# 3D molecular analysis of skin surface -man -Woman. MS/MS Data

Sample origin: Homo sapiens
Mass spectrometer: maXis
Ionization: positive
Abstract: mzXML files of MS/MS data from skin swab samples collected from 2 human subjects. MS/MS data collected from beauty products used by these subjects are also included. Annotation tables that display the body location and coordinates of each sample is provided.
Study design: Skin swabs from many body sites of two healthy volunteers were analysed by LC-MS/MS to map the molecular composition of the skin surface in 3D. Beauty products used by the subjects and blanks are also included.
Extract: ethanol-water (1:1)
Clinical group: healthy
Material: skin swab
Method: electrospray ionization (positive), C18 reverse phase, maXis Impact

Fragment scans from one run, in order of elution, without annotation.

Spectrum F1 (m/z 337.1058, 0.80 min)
327.936 81
290.208 35
287.128 88
258.971 25
256.874 100
222.801 85
196.854 73
183.209 73

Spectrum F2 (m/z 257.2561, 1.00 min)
255.301 19
237.216 72
220.218 72
196.957 89
195.174 32
168.076 87
116.965 100

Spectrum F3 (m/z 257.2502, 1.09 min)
237.231 55
237.071 60
219.208 55
213.927 37
209.099 68
205.178 94
203.175 74
198.048 100
181.150 42
174.947 61
174.163 73
160.903 79
124.001 47

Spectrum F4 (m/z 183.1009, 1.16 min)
183.099 45
181.070 25
177.160 18
168.097 4
165.086 9
161.948 12
160.977 14
159.969 28
159.890 2
158.975 16
143.964 17
142.975 13
141.960 100
136.949 21
134.937 16
125.063 17
123.050 18
120.103 15
98.963 9
98.064 4
97.969 31

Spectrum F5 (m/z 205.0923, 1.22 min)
205.095 44
189.072 39
188.068 100
187.054 25
170.056 29
159.083 26
146.059 28
143.067 35
130.062 35
115.051 26

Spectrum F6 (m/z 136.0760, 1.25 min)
103.783 13
85.885 100
77.102 96

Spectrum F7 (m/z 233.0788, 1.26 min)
231.172 100
134.118 32
99.074 5

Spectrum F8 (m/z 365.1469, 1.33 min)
361.332 30
338.933 61
298.279 100
271.092 78
265.977 61
249.174 80
181.054 30
112.989 96

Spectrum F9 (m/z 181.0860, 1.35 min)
179.071 28
170.222 14
168.092 20
159.965 18
155.913 22
155.075 23
152.149 13
152.011 15
146.940 23
144.966 20
141.958 100
141.049 5
140.975 28
139.070 17
131.841 8
113.966 24
97.967 25
95.973 21
95.082 23

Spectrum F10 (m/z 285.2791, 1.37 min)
285.275 100
283.149 24
280.899 26
268.200 24
257.056 23
251.004 31
247.246 23
244.040 26
243.996 28
227.956 26
221.991 22
215.024 25
192.055 22
191.025 23
165.161 20
159.141 22
158.971 20
140.114 33
115.034 28
111.076 23
105.027 27
103.088 25

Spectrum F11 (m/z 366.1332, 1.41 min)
363.318 77
343.961 42
338.201 63
334.416 100
331.243 42
328.084 67
326.018 61
323.096 67
321.210 58
205.940 63
200.961 84
147.163 38

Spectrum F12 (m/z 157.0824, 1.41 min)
157.081 100
155.102 31
141.094 37
139.075 39
125.982 5
111.081 31

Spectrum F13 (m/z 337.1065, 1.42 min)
337.104 100
335.228 19
322.101 7
319.282 12
315.187 11
312.930 8
294.937 5
293.943 8
292.311 11
290.076 9
281.252 5
270.911 11
252.035 9
236.885 6
223.083 8
207.138 8
206.806 4
205.084 8
183.103 6
181.129 9
170.997 4
142.967 7

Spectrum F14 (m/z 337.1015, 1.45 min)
337.103 100
335.071 20
335.031 10
335.005 15
297.987 16
265.030 15
252.092 19
237.151 9
225.109 19
223.101 16
187.972 14
149.008 21
147.032 14

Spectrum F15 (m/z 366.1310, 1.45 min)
332.740 50
327.752 57
327.204 79
286.858 95
211.970 82
135.064 34
127.074 100

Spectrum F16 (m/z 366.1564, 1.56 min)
345.928 16
342.881 57
340.317 34
339.209 52
331.772 100
315.849 50
309.174 57
309.129 50
288.763 64
271.210 68
206.930 66
150.101 29

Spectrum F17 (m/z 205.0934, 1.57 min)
189.077 23
188.071 100
185.986 35
159.092 33
146.060 31
144.083 36
133.080 31
118.065 35
110.887 5
109.061 26
106.960 26
105.980 36

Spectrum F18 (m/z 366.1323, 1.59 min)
364.115 100
358.248 89
344.885 32
321.930 72
297.874 53
284.997 49
272.993 66
256.144 81
231.046 98
211.108 83
199.254 57
105.031 81
78.000 70

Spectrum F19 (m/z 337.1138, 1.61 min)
321.020 46
319.118 30
319.001 57
306.374 100
283.704 48
280.882 54
279.270 57
273.075 57
258.891 65
241.935 86
221.131 52
209.076 60
206.017 70
181.078 57
171.823 25
141.958 56
116.924 43

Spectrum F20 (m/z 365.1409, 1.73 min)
349.353 75
345.880 71
345.180 80
343.943 49
341.217 69
337.919 67
329.083 45
322.252 100
318.209 73
310.085 62
283.128 64
271.069 62
250.093 89
249.153 65
249.071 56
235.054 58
232.959 65
196.081 45
195.174 56
122.008 55

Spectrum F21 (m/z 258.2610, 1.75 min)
256.249 78
255.931 69
253.957 60
213.053 82
211.197 91
168.963 100
154.973 75
135.051 73
133.085 58

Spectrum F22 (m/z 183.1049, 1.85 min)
159.966 29
155.107 36
143.952 27
142.963 20
141.958 100
140.997 30
128.943 51
125.892 31
119.084 40
115.960 49
112.955 25
97.966 34
88.956 43

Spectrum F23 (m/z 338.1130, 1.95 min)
305.045 76
292.145 100
265.067 66
247.970 60
244.945 55
224.095 47
197.945 50

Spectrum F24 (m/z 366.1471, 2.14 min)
362.089 34
299.108 100
296.038 80
294.756 78
266.747 85
258.820 71
253.732 59
232.801 68
182.853 63
181.998 73

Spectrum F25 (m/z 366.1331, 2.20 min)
364.000 54
361.843 46
358.956 54
351.831 19
326.852 69
295.166 94
278.980 56
260.828 65
258.958 69
243.091 77
213.224 100
187.111 69
173.832 12

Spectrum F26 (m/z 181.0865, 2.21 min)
181.084 25
165.099 31
165.055 25
163.052 18
160.969 28
159.979 18
141.956 100
139.968 25
138.058 22
123.074 21
113.962 24
100.935 33
97.970 30

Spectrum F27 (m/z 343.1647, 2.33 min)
343.167 12
341.161 15
331.213 19
304.985 21
304.113 28
299.146 16
295.145 12
245.998 7
236.894 12
233.074 25
221.113 24
189.827 22
181.097 24
164.076 17
163.073 100
123.950 20
121.068 31
105.031 26
91.914 18
81.998 15

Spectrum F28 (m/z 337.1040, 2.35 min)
337.102 100
331.209 5
322.122 6
321.323 11
317.070 8
316.843 8
311.962 7
303.034 7
294.776 7
277.728 6
275.854 8
254.280 7
248.951 6
243.964 7
243.119 6
225.119 11
223.014 7
216.151 7
210.070 8
192.124 8
181.081 8
174.923 7

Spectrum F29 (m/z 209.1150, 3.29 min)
209.113 100
207.101 13
187.081 45
164.833 38
163.945 5
160.086 56
158.965 35
149.139 49
109.026 41
105.035 29

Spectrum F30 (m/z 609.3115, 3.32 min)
609.307 100
607.232 25
607.176 13
606.710 10
600.353 12
578.556 10
555.030 13
552.784 10
550.234 12
503.143 10
448.180 9
371.186 10
367.210 13
365.134 27
339.175 24
325.040 10
323.183 9
322.101 11
267.155 22
260.928 9
237.130 10
127.087 9

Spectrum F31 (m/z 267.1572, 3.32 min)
267.153 100
265.142 38
265.099 7
263.752 8
250.117 10
249.146 7
247.136 11
231.106 9
220.874 10
205.123 12
205.082 7
201.050 7
198.984 8
194.112 8
191.132 8
190.068 12
171.114 10
161.093 10
159.030 10
148.076 11
138.048 8
130.044 7

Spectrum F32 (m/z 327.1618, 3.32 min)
325.196 96
312.205 60
311.135 100
300.086 53
282.070 49
281.142 47
263.057 71
231.076 45
212.068 53
202.127 53
193.982 48
188.825 53
177.088 45
175.113 61
175.076 49
175.041 55
171.114 58
155.102 53
135.080 53
133.062 55
123.047 57
99.052 73

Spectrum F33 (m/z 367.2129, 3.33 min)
365.217 10
365.192 12
365.136 100
364.969 10
357.103 14
343.112 13
324.240 11
317.063 9
311.066 16
300.127 10
293.039 9
283.144 11
254.140 10
249.114 9
242.121 14
202.940 11
195.092 10
191.798 11
190.931 12
173.098 13
169.076 9
164.077 11

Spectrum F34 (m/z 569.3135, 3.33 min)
569.314 100
567.559 23
567.336 19
567.074 19
566.786 16
514.271 18
501.167 15
428.079 18
372.229 19
356.099 16
296.172 15
287.073 16
284.163 17
283.144 21
281.105 15
276.072 18
258.093 17
220.096 17
177.096 24
167.071 15
155.077 21
154.134 21

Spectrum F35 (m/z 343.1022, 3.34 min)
341.256 28
341.191 25
325.083 43
305.144 27
301.093 30
273.077 28
268.958 30
264.133 32
233.074 29
214.159 27
201.112 30
181.047 100
175.147 25
163.074 42
155.094 27
155.069 27
151.078 28
137.058 59
110.038 28
105.070 31
105.031 33
97.034 32

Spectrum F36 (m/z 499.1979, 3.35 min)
483.270 34
479.105 30
478.730 46
469.663 31
466.317 68
463.069 31
397.163 55
343.112 65
339.288 30
339.086 32
326.099 41
325.086 30
305.099 43
252.942 40
238.114 31
209.149 41
199.056 33
191.149 31
181.053 100
156.070 36
147.022 48
111.040 39

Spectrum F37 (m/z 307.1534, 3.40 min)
307.153 100
305.145 22
302.156 27
289.141 40
288.164 19
288.069 19
277.036 19
271.151 22
271.043 18
265.138 20
251.095 20
249.112 19
246.018 17
242.193 22
241.077 23
223.137 20
209.077 21
178.075 18
160.969 18
154.068 22
147.044 24
139.072 18

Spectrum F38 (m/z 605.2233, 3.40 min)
603.260 23
603.196 100
562.087 23
520.098 25
423.202 23
402.154 24
380.225 26
365.132 23
346.146 27
337.100 24
321.156 24
298.053 30
295.149 29
274.030 28
267.154 24
263.087 24
210.131 24
181.054 50
177.112 45
171.993 23
169.048 25
136.859 23

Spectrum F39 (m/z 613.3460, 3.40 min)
613.344 100
611.412 23
611.314 44
584.340 23
567.058 26
554.291 32
532.573 25
484.405 28
468.087 25
452.260 23
447.161 29
435.180 27
374.191 25
367.194 26
366.153 26
354.079 33
298.162 25
274.122 26
268.164 22
267.174 27
237.020 23
129.102 25

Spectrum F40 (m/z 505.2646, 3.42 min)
503.141 33
477.269 43
417.106 33
377.119 34
373.260 45
373.225 34
371.723 43
369.244 40
266.140 37
213.195 42
212.168 40
211.168 100
209.147 57
193.152 37
191.141 37
184.893 36
151.146 34
137.092 33
125.116 40
123.090 33
109.100 37
102.995 42

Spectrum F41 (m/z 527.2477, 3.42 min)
527.244 100
523.603 25
371.067 23
332.145 27
327.158 61
307.154 28
297.101 31
295.139 58
285.128 24
268.147 29
267.180 30
267.148 66
256.128 25
247.086 24
246.195 24
234.992 27
232.112 23
207.127 26
182.054 23
137.059 36
131.056 37
124.048 24

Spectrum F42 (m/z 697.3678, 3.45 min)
697.368 100
613.628 12
604.193 11
585.365 12
573.316 15
534.149 13
465.202 10
437.213 13
414.221 10
405.113 10
389.055 13
382.188 11
367.220 12
363.040 11
359.152 11
355.184 11
355.094 12
325.136 19
307.151 12
251.098 12
171.124 11
143.115 14

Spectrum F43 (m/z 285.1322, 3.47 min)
285.130 100
283.139 20
283.101 17
265.887 13
257.075 16
251.123 17
249.177 27
247.155 16
232.880 19
197.088 19
196.022 15
192.094 18
191.107 18
155.104 22
135.113 17
117.912 15
116.069 16
110.036 21
109.994 13
109.098 17
105.029 15
103.052 20

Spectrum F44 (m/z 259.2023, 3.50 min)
257.221 21
257.180 18
227.162 21
227.090 12
223.041 20
219.097 21
217.077 15
209.157 29
201.053 27
194.054 31
183.136 17
160.132 100
135.078 23
130.915 7
130.085 29
126.933 15

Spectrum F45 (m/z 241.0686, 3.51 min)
241.065 70
239.119 38
239.086 33
238.056 11
225.151 27
223.181 31
223.095 40
209.105 43
207.958 48
189.085 45
181.049 100
165.094 31
159.061 42
143.995 35
114.948 34
97.064 41

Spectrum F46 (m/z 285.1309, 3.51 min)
285.130 100
283.147 26
283.111 37
268.124 26
267.105 19
265.209 8
226.185 25
222.112 16
215.059 21
203.139 18
177.094 24
166.927 3
152.196 11
147.083 20
137.096 18
135.078 14
115.004 25
109.103 20
105.931 23

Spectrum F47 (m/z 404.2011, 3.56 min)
404.197 100
402.184 23
401.724 21
401.664 17
394.219 16
366.157 18
349.160 15
328.113 15
319.169 19
293.132 19
272.151 32
259.086 19
233.768 20
209.049 16
206.080 16
167.078 15
148.996 15
145.103 15
133.090 17
123.041 15
101.057 15
97.031 18

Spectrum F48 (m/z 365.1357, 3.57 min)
365.138 100
363.170 10
362.939 6
359.157 9
349.186 6
347.908 10
329.210 8
310.183 8
306.203 8
274.148 6
269.061 8
249.149 5
243.104 7
210.129 8
184.948 8
159.938 6
152.076 10
149.154 8
124.081 10
123.037 7
105.033 7
90.023 7

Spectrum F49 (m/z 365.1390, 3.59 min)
363.223 100
363.181 75
363.154 92
363.129 78
362.878 73
359.749 60
357.687 60
349.200 48
346.105 52
317.035 70
309.174 73
306.057 67
302.934 70
277.009 55
239.120 70
224.050 47
212.095 53
181.078 65
181.052 72
169.030 55
141.089 60
105.003 45

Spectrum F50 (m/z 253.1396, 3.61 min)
253.137 100
251.123 25
242.096 20
237.145 11
235.127 10
234.099 17
233.117 14
233.089 12
228.060 13
224.098 14
211.104 13
207.101 10
203.914 14
191.055 12
179.070 16
163.112 11
151.984 12
151.111 15
137.133 11
131.083 12
107.083 14
99.984 13

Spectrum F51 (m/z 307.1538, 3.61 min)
305.147 100
305.141 32
295.087 50
289.131 51
267.160 35
267.121 35
240.115 31
239.056 61
230.133 35
223.872 28
223.077 49
217.124 41
212.080 46
205.118 37
203.062 42
202.895 33
188.082 36
183.076 32
179.990 43
156.814 44
135.083 43
127.045 50

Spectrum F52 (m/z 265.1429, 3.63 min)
265.141 100
263.127 15
249.144 6
249.108 14
245.028 5
243.038 7
241.051 6
231.139 5
227.057 7
223.086 6
217.063 6
209.116 23
187.879 5
158.008 5
150.882 6
149.088 8
135.078 6
123.081 5
111.040 6
109.069 6
107.050 5
91.053 7

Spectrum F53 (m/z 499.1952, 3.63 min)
499.192 100
497.271 64
497.227 64
497.178 100
496.304 67
490.394 82
469.784 76
431.145 85
329.140 76
323.145 98
293.111 67
281.913 64
280.122 84
275.144 78
267.150 65
267.098 91
247.064 69
244.966 65
221.140 69
183.022 85
177.101 80
155.079 98

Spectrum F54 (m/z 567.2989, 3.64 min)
567.298 100
565.716 48
565.243 28
565.143 30
564.774 39
564.004 40
558.190 33
556.790 28
552.623 28
543.342 48
458.239 33
438.128 38
437.195 37
399.161 33
339.120 34
337.099 46
289.110 28
283.149 35
269.137 30
259.057 33
213.113 38
77.036 30

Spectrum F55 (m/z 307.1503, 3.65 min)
307.151 100
305.136 34
289.138 8
283.131 8
283.077 10
262.996 10
249.095 9
248.091 8
227.135 7
225.967 8
222.079 8
215.105 8
202.981 9
196.031 9
193.018 8
188.114 9
183.146 8
163.094 7
153.083 8
138.093 7
115.059 9
95.049 8

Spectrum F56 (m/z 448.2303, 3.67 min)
448.228 100
446.189 31
445.726 27
445.247 34
445.096 31
437.234 46
435.532 29
428.188 26
418.790 34
403.248 29
395.175 36
373.090 36
360.243 25
360.171 34
356.715 30
351.203 38
329.144 29
287.184 27
210.047 27
187.062 28
183.100 28
110.065 27

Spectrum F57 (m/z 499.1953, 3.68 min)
499.195 100
497.368 9
496.916 10
496.260 10
474.104 10
463.113 11
436.164 11
377.107 10
367.193 9
313.081 20
285.110 10
283.021 10
271.104 9
267.163 9
247.126 11
209.116 12
209.085 10
197.046 9
187.138 12
185.096 11
181.042 10
115.867 9

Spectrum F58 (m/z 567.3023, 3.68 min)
567.297 100
565.728 19
565.307 35
564.818 19
564.784 32
560.280 17
556.308 32
554.538 15
539.632 17
525.243 22
521.837 15
521.155 16
501.791 15
499.193 14
461.983 15
422.153 16
414.188 15
398.200 15
351.170 16
298.176 14
133.089 16
113.061 17

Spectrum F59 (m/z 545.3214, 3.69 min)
543.182 100
542.233 55
527.700 78
526.019 49
517.513 53
502.821 47
496.668 47
488.918 55
444.014 51
435.158 49
424.090 47
421.124 51
420.132 51
365.131 48
283.188 51
265.163 53
221.113 51
211.107 46
181.042 52
151.805 55
151.068 54
108.034 67

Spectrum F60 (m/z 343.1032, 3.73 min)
341.186 36
341.137 34
325.095 37
317.134 35
297.197 38
295.138 35
284.063 35
266.968 35
233.078 59
231.070 44
182.052 40
181.046 35
166.056 42
165.099 40
163.076 100
157.046 37
138.065 35
127.009 36
116.052 42
114.100 41
109.021 52
105.036 46

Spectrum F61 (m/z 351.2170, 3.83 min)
351.213 100
349.264 2
349.192 8
349.152 17
349.100 11
345.924 7
331.224 16
317.726 5
303.094 9
293.128 10
257.110 8
255.088 8
247.158 7
244.842 13
237.109 15
217.098 10
203.142 8
165.057 8
139.007 16
137.043 11
109.028 15

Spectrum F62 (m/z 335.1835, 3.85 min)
335.182 100
333.195 38
333.181 31
333.172 26
301.174 29
295.204 31
272.129 39
270.182 32
269.041 35
267.157 32
263.126 21
247.096 27
246.174 34
237.057 49
223.274 25
211.064 24
193.154 27
163.006 34
161.103 20
137.059 45
125.105 42
123.010 31

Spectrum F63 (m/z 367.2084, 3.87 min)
367.208 80
365.198 29
365.136 100
364.715 17
347.180 16
336.118 15
329.185 17
323.332 18
320.222 16
309.166 21
291.156 17
263.911 16
253.149 32
251.122 25
251.063 16
250.751 17
244.108 17
211.087 15
209.088 18
195.101 14
183.106 37
97.064 15
